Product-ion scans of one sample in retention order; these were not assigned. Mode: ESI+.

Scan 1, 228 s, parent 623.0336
289.9445 : 60
331.9520 : 116
351.9574 : 95
393.9695 : 240
413.9781 : 177
415.9718 : 116
455.9890 : 196
475.9939 : 231
477.9890 : 438
540.0067 : 1000
541.0096 : 128
558.0163 : 354
559.0229 : 62
623.0317 : 955

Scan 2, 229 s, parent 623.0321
289.9424 : 69
331.9548 : 122
351.9604 : 108
393.9695 : 209
413.9746 : 131
415.9713 : 130
455.9839 : 216
475.9914 : 270
477.9897 : 341
478.9802 : 65
540.0062 : 1000
541.0106 : 107
558.0167 : 320
623.0311 : 853

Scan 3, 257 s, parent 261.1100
110.0739 : 67
119.0578 : 67
134.0937 : 53
136.0825 : 118
160.1133 : 60
164.1527 : 62
167.0306 : 83
187.1330 : 53
219.2107 : 55
227.1779 : 54
261.1094 : 1000

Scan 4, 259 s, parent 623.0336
289.9439 : 60
331.9562 : 165
351.9571 : 91
393.9682 : 231
413.9728 : 109
415.9770 : 133
455.9859 : 174
457.9837 : 86
475.9916 : 236
477.9880 : 407
540.0051 : 1000
541.0095 : 123
558.0167 : 318
623.0306 : 976

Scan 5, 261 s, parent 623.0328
289.9415 : 80
331.9540 : 150
351.9578 : 96
353.9531 : 74
393.9722 : 288
413.9748 : 150
415.9719 : 161
455.9824 : 208
475.9913 : 235
477.9880 : 350
540.0048 : 1000
541.0127 : 113
558.0203 : 393
623.0339 : 918

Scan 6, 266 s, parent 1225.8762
337.2500 : 50
355.2619 : 881
356.2667 : 248
373.2725 : 1000
374.2744 : 245
391.2823 : 145
817.5918 : 50

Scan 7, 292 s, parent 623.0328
289.9445 : 112
331.9559 : 164
351.9613 : 92
393.9709 : 229
413.9767 : 132
415.9700 : 177
455.9852 : 240
457.9768 : 78
475.9908 : 260
477.9879 : 419
540.0052 : 1000
541.0062 : 153
558.0183 : 388
623.0321 : 942

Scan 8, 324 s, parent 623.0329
289.9431 : 69
331.9536 : 136
351.9600 : 72
393.9717 : 238
413.9763 : 133
415.9703 : 162
455.9887 : 170
457.9816 : 81
475.9944 : 265
477.9888 : 407
540.0044 : 960
541.0057 : 115
558.0165 : 379
623.0309 : 1000

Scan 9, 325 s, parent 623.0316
289.9453 : 96
331.9524 : 136
351.9613 : 121
393.9702 : 257
413.9745 : 177
415.9695 : 137
455.9888 : 215
457.9874 : 78
475.9931 : 288
477.9902 : 402
540.0071 : 1000
541.0082 : 113
558.0183 : 338
623.0332 : 962

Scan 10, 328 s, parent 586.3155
162.9580 : 18
169.0766 : 15
261.1101 : 50
437.2032 : 15
481.0651 : 16
541.2550 : 16
566.2635 : 15
584.3112 : 66
586.3127 : 1000

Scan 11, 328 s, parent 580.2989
148.0108 : 57
190.0271 : 52
267.1553 : 47
353.3147 : 66
395.2603 : 53
544.2196 : 81
544.2889 : 201
546.3026 : 64
562.2925 : 193
563.2051 : 75
563.2775 : 131
564.2898 : 83
578.2999 : 74
580.2980 : 1000

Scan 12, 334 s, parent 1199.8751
357.2783 : 43
415.2795 : 1000
416.2844 : 257
417.2857 : 47
433.2919 : 253
434.2947 : 78
807.5708 : 50

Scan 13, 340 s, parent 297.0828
225.0473 : 262
226.0408 : 178
227.0300 : 126
265.0194 : 117
266.9994 : 425
267.9687 : 93
268.0056 : 77
269.0035 : 135
281.0550 : 163
283.0312 : 1000
284.0330 : 198
284.9775 : 88
285.0237 : 166
285.9933 : 69

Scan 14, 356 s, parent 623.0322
289.9428 : 76
331.9579 : 134
351.9588 : 96
353.9529 : 83
393.9707 : 313
413.9764 : 136
415.9751 : 137
455.9859 : 210
475.9890 : 262
477.9904 : 335
540.0063 : 1000
541.0073 : 143
558.0159 : 336
623.0295 : 714

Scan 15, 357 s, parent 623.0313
289.9438 : 88
331.9524 : 143
351.9606 : 99
393.9703 : 225
413.9743 : 111
415.9732 : 131
455.9854 : 213
457.9868 : 77
475.9937 : 230
477.9863 : 349
540.0052 : 1000
541.0097 : 122
558.0157 : 318
623.0312 : 760

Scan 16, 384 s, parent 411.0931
164.0364 : 55
176.0989 : 54
188.9961 : 58
211.1501 : 50
261.0219 : 56
264.2675 : 71
295.0370 : 55
319.1786 : 52
321.2134 : 70
349.0443 : 49
381.1511 : 54
411.0918 : 1000

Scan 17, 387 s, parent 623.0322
269.9380 : 85
331.9569 : 160
351.9586 : 97
373.9682 : 71
393.9708 : 277
413.9706 : 123
415.9745 : 162
455.9825 : 207
475.9953 : 257
477.9891 : 418
540.0059 : 1000
541.0056 : 141
558.0157 : 278
623.0316 : 928

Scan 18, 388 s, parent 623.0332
289.9429 : 121
331.9553 : 125
351.9584 : 116
393.9683 : 277
413.9784 : 213
415.9750 : 154
455.9891 : 243
457.9834 : 90
475.9922 : 219
477.9866 : 379
540.0061 : 959
541.0114 : 164
558.0194 : 365
623.0314 : 1000

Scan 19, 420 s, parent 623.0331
289.9456 : 96
331.9518 : 159
351.9605 : 106
393.9698 : 225
413.9773 : 184
415.9753 : 163
455.9893 : 228
457.9860 : 72
475.9874 : 236
477.9909 : 397
540.0068 : 1000
541.0109 : 161
558.0142 : 308
623.0313 : 776

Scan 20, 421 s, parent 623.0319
204.9746 : 70
289.9431 : 74
331.9563 : 136
351.9605 : 85
393.9689 : 252
413.9798 : 197
415.9700 : 137
455.9862 : 208
475.9954 : 279
477.9881 : 353
540.0057 : 1000
541.0142 : 178
558.0165 : 357
623.0314 : 730

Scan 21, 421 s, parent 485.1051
184.0760 : 75
227.0491 : 48
263.0518 : 216
319.1104 : 375
319.1634 : 52
320.1131 : 55
375.1676 : 244
431.2376 : 52
483.1642 : 53
485.1104 : 1000

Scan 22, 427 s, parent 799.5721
135.0029 : 81
181.1311 : 87
184.0759 : 1000
185.0755 : 105
195.0071 : 122
211.1237 : 59
317.2201 : 57
335.2403 : 222
339.2737 : 65
353.2522 : 232
354.2507 : 83
357.2857 : 81
371.2583 : 251
389.2693 : 303

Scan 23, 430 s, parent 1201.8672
221.1568 : 55
275.1816 : 49
337.2501 : 49
339.2263 : 51
339.2673 : 141
355.2581 : 450
356.2691 : 101
357.1862 : 70
357.2759 : 1000
358.2774 : 333
359.2827 : 67
373.2657 : 202
375.2835 : 81
417.2899 : 50

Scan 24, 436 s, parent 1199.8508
181.1310 : 77
184.0802 : 73
249.1758 : 62
319.2318 : 62
355.1526 : 60
355.2596 : 1000
356.1641 : 64
356.2689 : 282
357.1701 : 60
357.2751 : 589
373.2669 : 477
374.2902 : 167
389.2988 : 73
399.2567 : 108

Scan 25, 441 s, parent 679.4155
116.0715 : 61
135.0043 : 52
184.0753 : 90
255.2147 : 51
622.0174 : 82
679.4233 : 1000

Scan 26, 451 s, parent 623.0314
289.9407 : 105
331.9544 : 142
351.9527 : 113
393.9692 : 233
413.9784 : 187
415.9712 : 152
455.9870 : 180
475.9934 : 270
477.9893 : 478
540.0052 : 1000
540.9789 : 96
541.0140 : 141
558.0154 : 334
623.0311 : 927

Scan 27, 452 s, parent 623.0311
289.9462 : 130
331.9528 : 107
351.9559 : 94
353.9596 : 84
393.9695 : 289
413.9770 : 152
415.9740 : 135
455.9868 : 175
475.9961 : 230
477.9903 : 380
540.0056 : 1000
541.0096 : 152
558.0156 : 315
623.0294 : 837

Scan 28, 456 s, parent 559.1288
142.9472 : 14
179.0180 : 16
187.1333 : 16
195.1162 : 14
264.2039 : 14
301.0679 : 27
356.0729 : 13
368.1845 : 14
557.1846 : 20
559.1298 : 1000

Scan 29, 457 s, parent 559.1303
223.0697 : 8
224.0634 : 7
225.0503 : 17
226.0445 : 10
227.0497 : 14
287.0182 : 11
300.0652 : 13
301.0442 : 7
302.0570 : 7
305.0352 : 6
357.0674 : 22
359.0702 : 6
557.1752 : 6
559.1283 : 1000

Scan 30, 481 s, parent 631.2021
151.0464 : 59
158.9661 : 66
167.0633 : 62
195.1740 : 68
242.9402 : 52
264.2721 : 178
274.1023 : 56
357.0576 : 66
359.0186 : 54
509.1451 : 75
631.2022 : 1000

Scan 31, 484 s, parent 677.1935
143.1104 : 47
184.0753 : 181
200.9545 : 78
337.1034 : 55
675.2074 : 76
677.1855 : 1000

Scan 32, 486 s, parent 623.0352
274.9358 : 78
289.9407 : 114
331.9506 : 150
351.9563 : 76
393.9702 : 230
413.9715 : 188
415.9704 : 125
455.9852 : 213
475.9893 : 146
477.9891 : 428
540.0040 : 1000
541.0061 : 71
558.0174 : 360
623.0338 : 886

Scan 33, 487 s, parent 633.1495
223.0653 : 7
225.0454 : 11
285.0045 : 6
287.0158 : 11
299.0658 : 16
300.0673 : 8
301.0516 : 8
355.0649 : 10
356.0838 : 7
357.0700 : 15
358.0637 : 7
361.0286 : 8
631.1937 : 14
633.1476 : 1000

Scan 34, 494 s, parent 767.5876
146.9841 : 45
161.1357 : 49
184.0749 : 1000
185.0823 : 71
195.1404 : 43
339.2707 : 47
357.2751 : 575
358.2812 : 136

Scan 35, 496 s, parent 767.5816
184.0754 : 1000
185.0768 : 118
357.2769 : 212
358.2616 : 47

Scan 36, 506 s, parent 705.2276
98.9894 : 37
135.0093 : 33
184.0402 : 31
184.0734 : 244
184.9035 : 57
185.0693 : 32
200.9520 : 58
226.9599 : 103
283.2485 : 29
359.0129 : 48
361.0258 : 37
583.1795 : 77
584.1855 : 41
705.2214 : 1000

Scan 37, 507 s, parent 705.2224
119.0862 : 22
158.9742 : 28
184.0745 : 131
185.0831 : 21
226.9522 : 33
233.1571 : 19
242.8437 : 20
266.2732 : 18
294.8697 : 22
355.0565 : 24
583.1800 : 97
584.1903 : 34
585.1934 : 34
705.2232 : 1000

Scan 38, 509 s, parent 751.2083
129.0601 : 25
184.0488 : 20
184.0755 : 115
185.0347 : 22
216.9279 : 25
223.0614 : 21
251.2091 : 20
274.8573 : 19
347.7891 : 18
463.7860 : 20
537.5461 : 19
629.1700 : 24
749.2520 : 29
751.2104 : 1000

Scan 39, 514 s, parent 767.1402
146.9878 : 110
164.0118 : 58
184.0280 : 89
184.0749 : 1000
185.0778 : 59
707.1561 : 70
707.4811 : 50
767.1380 : 300

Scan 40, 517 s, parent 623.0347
289.9472 : 135
331.9536 : 161
351.9543 : 90
393.9669 : 305
413.9783 : 204
415.9749 : 179
455.9847 : 204
457.9812 : 96
475.9900 : 329
477.9869 : 447
540.0037 : 1000
541.0010 : 151
558.0160 : 410
623.0315 : 871

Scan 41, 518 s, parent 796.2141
146.9827 : 105
175.0361 : 55
175.9665 : 48
184.0237 : 55
184.0755 : 1000
185.0795 : 46
195.0061 : 159
196.0105 : 58
198.9432 : 43
252.8823 : 54
320.8623 : 45
441.2235 : 48
457.2210 : 61
734.4633 : 59

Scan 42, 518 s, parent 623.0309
289.9406 : 85
331.9496 : 124
351.9591 : 103
393.9708 : 249
413.9696 : 236
415.9712 : 123
455.9839 : 220
457.9817 : 81
475.9950 : 187
477.9919 : 361
540.0066 : 819
541.0039 : 100
558.0225 : 285
623.0353 : 1000

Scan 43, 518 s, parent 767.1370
124.9998 : 67
135.0062 : 48
146.9707 : 49
164.9653 : 43
184.0752 : 1000
185.0772 : 90
195.0003 : 53
200.9458 : 52
226.9441 : 77
294.8479 : 51
627.5283 : 49
708.5107 : 50
765.1675 : 69
767.1332 : 289

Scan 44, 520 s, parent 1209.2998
216.9272 : 56
239.0986 : 79
294.9374 : 54
299.0612 : 75
301.0375 : 63
357.0771 : 62
430.0869 : 76
503.1077 : 71
505.0820 : 62
506.1000 : 58
808.5804 : 71
1207.1630 : 91
1207.2993 : 645
1209.3053 : 1000

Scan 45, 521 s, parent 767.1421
146.9859 : 71
158.9690 : 67
184.0744 : 1000
185.0746 : 57
226.9389 : 49
226.9610 : 63
252.8721 : 47
765.2052 : 86
767.1530 : 118

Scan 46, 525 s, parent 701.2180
95.0964 : 30
107.9546 : 30
135.0055 : 42
158.9707 : 39
200.9315 : 36
223.0602 : 43
226.9245 : 44
226.9533 : 187
299.0746 : 44
340.1461 : 28
355.0696 : 39
430.9161 : 44
587.5443 : 28
701.2138 : 1000

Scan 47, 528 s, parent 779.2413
146.9865 : 35
184.0743 : 34
200.9574 : 32
216.9246 : 18
226.9586 : 27
239.2397 : 24
299.0699 : 16
599.5014 : 19
657.1595 : 22
657.2023 : 29
658.2092 : 37
659.1705 : 16
659.2050 : 14
779.2439 : 1000

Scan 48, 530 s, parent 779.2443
146.9822 : 39
184.0747 : 129
184.8925 : 32
200.9513 : 63
216.9202 : 34
226.9467 : 50
355.0664 : 38
446.1422 : 62
599.4384 : 31
657.2100 : 41
658.2094 : 55
659.2148 : 31
723.5045 : 41
779.2411 : 1000

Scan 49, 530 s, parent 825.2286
143.0152 : 14
167.0598 : 14
184.0762 : 21
200.9562 : 16
216.9280 : 44
226.9539 : 42
227.9559 : 16
242.8596 : 15
483.3576 : 17
544.3115 : 14
624.7814 : 15
712.2787 : 14
823.2487 : 25
825.2289 : 1000

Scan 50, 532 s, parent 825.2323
146.9837 : 69
184.0747 : 155
185.0806 : 48
216.9106 : 64
226.9536 : 83
230.0793 : 41
270.9705 : 88
284.7908 : 44
296.9997 : 42
357.2166 : 43
489.0507 : 42
520.9425 : 44
535.7878 : 41
825.2263 : 1000

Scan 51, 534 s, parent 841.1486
146.9805 : 76
184.0752 : 264
200.9528 : 96
226.9506 : 90
252.8728 : 117
655.6349 : 65
781.1831 : 427
782.1033 : 69
782.2026 : 571
783.1919 : 375
784.1884 : 154
785.2253 : 83
839.2117 : 69
841.1609 : 1000

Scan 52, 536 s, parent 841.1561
146.9807 : 112
158.9740 : 89
184.0674 : 122
184.8894 : 81
200.9575 : 157
226.9527 : 253
362.9373 : 91
383.1794 : 72
430.8966 : 85
437.1912 : 65
781.2278 : 85
782.1998 : 166
783.1855 : 111
841.1571 : 1000

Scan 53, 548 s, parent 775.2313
200.9569 : 129
216.9327 : 80
223.0619 : 64
226.9489 : 163
270.9969 : 63
291.1389 : 61
320.8765 : 76
339.2924 : 61
355.0573 : 59
366.8849 : 70
425.1259 : 70
436.9264 : 62
773.2145 : 64
775.2318 : 1000

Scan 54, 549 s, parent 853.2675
146.9770 : 15
216.9108 : 22
216.9260 : 21
218.9205 : 15
226.9533 : 85
309.0298 : 14
355.0720 : 16
360.0327 : 15
731.1404 : 15
731.2224 : 49
732.2342 : 29
733.2182 : 19
851.3080 : 19
853.2606 : 1000

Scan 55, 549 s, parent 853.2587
158.9640 : 8
164.0869 : 9
216.9262 : 15
226.9496 : 43
243.9349 : 8
355.0784 : 14
356.0694 : 13
731.1567 : 12
731.2286 : 44
732.1989 : 20
733.2280 : 13
851.2173 : 9
851.2805 : 7
853.2622 : 1000

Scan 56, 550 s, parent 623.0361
226.9522 : 154
289.9410 : 127
333.9515 : 182
351.9604 : 117
393.9605 : 242
413.9645 : 163
415.9738 : 219
455.9886 : 395
475.9977 : 257
477.9892 : 369
540.0082 : 978
541.0137 : 159
558.0219 : 502
623.0341 : 1000

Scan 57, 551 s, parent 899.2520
158.9716 : 55
159.9792 : 28
216.9305 : 27
218.9223 : 47
226.9532 : 124
294.9439 : 53
319.0783 : 25
353.8848 : 26
362.9297 : 44
373.0957 : 33
422.8597 : 27
896.2344 : 27
897.2562 : 30
899.2536 : 1000

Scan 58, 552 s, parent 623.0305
158.9659 : 166
216.9217 : 188
289.9419 : 133
331.9560 : 172
351.9596 : 215
393.9673 : 258
413.9794 : 194
415.9594 : 188
455.9841 : 303
475.9834 : 240
477.9906 : 602
540.0087 : 1000
558.0165 : 360
623.0338 : 830

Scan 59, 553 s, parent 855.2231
158.9640 : 117
216.9306 : 113
223.0583 : 43
226.9463 : 193
260.9531 : 45
270.9749 : 85
286.9768 : 67
298.9191 : 39
355.0592 : 40
356.0638 : 38
447.9074 : 41
853.1831 : 120
853.2661 : 442
855.2191 : 1000

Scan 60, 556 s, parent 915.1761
159.1329 : 61
167.0603 : 78
200.9178 : 59
200.9494 : 154
216.9218 : 62
226.9569 : 266
270.9785 : 59
370.9278 : 59
410.8479 : 64
855.2094 : 119
856.1735 : 65
857.1962 : 119
858.2194 : 68
915.1679 : 1000

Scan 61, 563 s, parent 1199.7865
225.0432 : 125
239.0968 : 247
295.1067 : 94
299.0600 : 235
313.1215 : 83
355.0680 : 226
356.0700 : 117
359.0307 : 98
429.0855 : 225
431.0878 : 77
503.0989 : 66
1197.7197 : 68
1197.7653 : 103
1199.7828 : 1000

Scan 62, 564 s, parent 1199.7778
223.0599 : 59
225.0449 : 108
239.0997 : 399
299.0597 : 205
313.1190 : 116
355.0714 : 221
357.0766 : 72
359.0122 : 75
373.0770 : 93
415.0251 : 55
429.0887 : 215
430.0833 : 115
503.1095 : 95
1199.7832 : 1000

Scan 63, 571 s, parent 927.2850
158.9676 : 44
216.9199 : 44
218.9219 : 72
226.9312 : 46
226.9564 : 142
239.1078 : 38
243.9520 : 34
310.9895 : 30
352.8891 : 38
420.8571 : 38
450.8427 : 39
805.2384 : 34
806.2560 : 39
927.2819 : 1000

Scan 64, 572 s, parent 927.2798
184.8937 : 15
216.9220 : 21
226.9501 : 81
243.9463 : 12
244.9467 : 20
301.0576 : 13
352.8983 : 13
420.8798 : 16
463.1963 : 12
805.2246 : 30
806.2502 : 26
927.2781 : 1000

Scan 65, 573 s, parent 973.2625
158.9672 : 31
191.0377 : 27
216.9264 : 32
226.9526 : 241
227.9547 : 29
294.9555 : 28
362.9167 : 73
430.9102 : 86
677.5233 : 27
682.8307 : 27
770.4504 : 36
835.7409 : 28
971.2899 : 32
973.2693 : 1000

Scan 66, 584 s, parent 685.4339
685.4336 : 1000

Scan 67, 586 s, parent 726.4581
685.4310 : 1000
686.4352 : 424
687.4396 : 104

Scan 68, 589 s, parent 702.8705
107.9688 : 43
135.0077 : 61
158.9672 : 246
226.9524 : 1000
240.8892 : 46
244.9902 : 43
294.8934 : 45
294.9452 : 91
362.8769 : 48
362.9204 : 123

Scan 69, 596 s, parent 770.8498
158.9646 : 181
162.0446 : 48
226.9032 : 67
226.9502 : 1000
227.9524 : 67
235.0818 : 43
270.9742 : 55
294.9395 : 133
298.0210 : 89
362.9219 : 130
419.2517 : 68
430.9076 : 82

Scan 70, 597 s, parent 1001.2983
135.0051 : 99
176.0531 : 58
216.9256 : 71
226.9196 : 78
226.9547 : 219
243.9438 : 73
337.1068 : 90
355.0464 : 66
362.9201 : 105
429.0949 : 55
430.9066 : 62
879.2687 : 56
999.3075 : 57
1001.2979 : 1000

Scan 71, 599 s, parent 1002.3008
135.0071 : 75
158.9671 : 140
163.0653 : 92
176.0478 : 55
177.0707 : 62
226.9550 : 238
226.9951 : 59
337.1028 : 117
362.9194 : 97
392.8999 : 64
430.8953 : 91
491.5952 : 59
528.8573 : 73
1002.2994 : 1000

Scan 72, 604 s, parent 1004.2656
158.9714 : 555
226.9107 : 344
226.9492 : 1000
299.0635 : 415
355.0534 : 279
357.0620 : 424
362.9175 : 445
430.9032 : 285
460.8672 : 368
1001.1370 : 264
1001.2393 : 327
1001.3057 : 644
1002.2872 : 611
1002.3283 : 748

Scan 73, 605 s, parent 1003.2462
168.0624 : 37
226.9511 : 122
299.0571 : 62
300.0129 : 39
300.0621 : 45
355.0683 : 108
356.0608 : 65
359.0326 : 66
371.0995 : 45
373.0842 : 42
429.0716 : 39
445.1189 : 38
1001.3037 : 62
1003.2445 : 1000

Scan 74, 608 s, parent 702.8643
158.9661 : 252
161.0217 : 41
226.9541 : 1000
227.9527 : 54
228.9517 : 40
294.9375 : 161
362.9254 : 65

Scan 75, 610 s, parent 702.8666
135.0023 : 41
158.9489 : 106
158.9692 : 258
162.0501 : 56
226.9069 : 71
226.9539 : 1000
228.9606 : 54
294.9334 : 90
362.9241 : 44

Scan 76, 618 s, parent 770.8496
156.9930 : 42
158.9678 : 252
226.9517 : 1000
227.9574 : 60
294.9351 : 152
362.8996 : 47
362.9272 : 92
430.9075 : 55
498.8977 : 43

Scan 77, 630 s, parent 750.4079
158.9686 : 41
200.9561 : 42
216.9301 : 52
226.9466 : 135
270.9792 : 86
276.9378 : 52
693.3306 : 58
709.3702 : 1000
710.3073 : 102
710.3892 : 493
711.2656 : 80
711.3755 : 613
712.3882 : 282
750.4179 : 114

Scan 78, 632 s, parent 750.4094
135.0025 : 43
226.9565 : 89
270.9767 : 88
709.2045 : 53
709.2972 : 130
709.3805 : 1000
710.3841 : 562
711.2310 : 49
711.2753 : 106
711.3830 : 445
712.3901 : 203
713.3234 : 41
750.4202 : 75

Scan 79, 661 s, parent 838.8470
158.9610 : 88
175.0423 : 51
226.9524 : 1000
227.0195 : 57
294.9398 : 155
299.0558 : 64
362.8650 : 59
362.9127 : 209
430.9213 : 149
500.9926 : 51

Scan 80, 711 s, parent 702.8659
134.9985 : 56
158.9685 : 355
225.0578 : 41
226.9522 : 1000
227.9559 : 42
292.9561 : 60
294.8787 : 40
294.9284 : 69
297.0002 : 40
362.9255 : 129
430.9234 : 83

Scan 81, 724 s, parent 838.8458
158.9676 : 225
226.9135 : 67
226.9516 : 1000
292.9568 : 45
294.9298 : 119
362.9294 : 204
430.9029 : 156

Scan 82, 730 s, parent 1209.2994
158.9633 : 143
226.9530 : 526
299.0482 : 41
362.9258 : 117
430.9114 : 219
464.8853 : 41
498.9026 : 83
515.8670 : 47
566.8798 : 84
583.8766 : 45
634.8702 : 53
1207.1174 : 66
1207.2965 : 978
1209.2966 : 1000

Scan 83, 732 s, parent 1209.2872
158.9623 : 47
226.9495 : 221
362.9272 : 59
430.9158 : 59
566.8864 : 33
634.8856 : 37
1207.0967 : 78
1207.2905 : 676
1209.2930 : 1000

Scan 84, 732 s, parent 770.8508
158.9651 : 89
226.9515 : 1000
227.9564 : 70
294.9370 : 129
362.9227 : 392
430.8536 : 42
430.9106 : 261
498.8933 : 57

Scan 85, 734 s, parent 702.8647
158.9669 : 218
226.9517 : 1000
294.9383 : 42
362.9259 : 118
430.9080 : 43

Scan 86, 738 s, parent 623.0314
158.9686 : 111
226.9473 : 94
289.9366 : 131
351.9615 : 91
393.9753 : 204
413.9737 : 157
415.9672 : 143
455.9893 : 167
475.9934 : 211
477.9888 : 372
540.0099 : 1000
540.9850 : 98
558.0161 : 362
623.0292 : 811

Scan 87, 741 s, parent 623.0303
289.9496 : 100
331.9493 : 105
351.9595 : 143
393.9698 : 203
413.9725 : 207
415.9749 : 151
455.9874 : 251
457.9761 : 102
475.9889 : 192
477.9895 : 344
540.0052 : 1000
541.0165 : 117
558.0157 : 442
623.0331 : 993

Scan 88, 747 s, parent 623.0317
289.9456 : 90
290.9262 : 70
331.9517 : 100
393.9670 : 257
413.9783 : 159
415.9745 : 169
455.9849 : 207
457.9857 : 91
475.9937 : 204
477.9885 : 352
540.0067 : 1000
541.0056 : 101
558.0139 : 329
623.0314 : 814

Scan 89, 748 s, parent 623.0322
331.9544 : 122
351.9616 : 87
393.9709 : 222
413.9752 : 156
415.9739 : 160
455.9818 : 195
457.9838 : 53
475.9930 : 223
477.9902 : 397
540.0049 : 1000
541.0080 : 121
558.0197 : 284
559.0215 : 57
623.0313 : 839

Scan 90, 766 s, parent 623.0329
289.9426 : 91
331.9563 : 138
351.9615 : 100
353.9590 : 81
393.9712 : 277
413.9759 : 144
415.9725 : 171
455.9880 : 183
475.9938 : 255
477.9866 : 473
540.0070 : 1000
541.0077 : 120
558.0157 : 373
623.0314 : 875

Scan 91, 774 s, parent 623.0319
287.9469 : 73
289.9424 : 80
331.9538 : 116
351.9626 : 97
393.9712 : 260
413.9755 : 170
415.9714 : 161
455.9869 : 205
475.9962 : 206
477.9907 : 411
540.0064 : 1000
541.0067 : 105
558.0162 : 409
623.0309 : 882

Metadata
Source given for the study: animalia
Instrument: maXis
Preparation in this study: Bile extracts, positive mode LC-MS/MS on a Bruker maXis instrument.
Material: bile
Method: positive mode LC-MS/MS, maXis
Title: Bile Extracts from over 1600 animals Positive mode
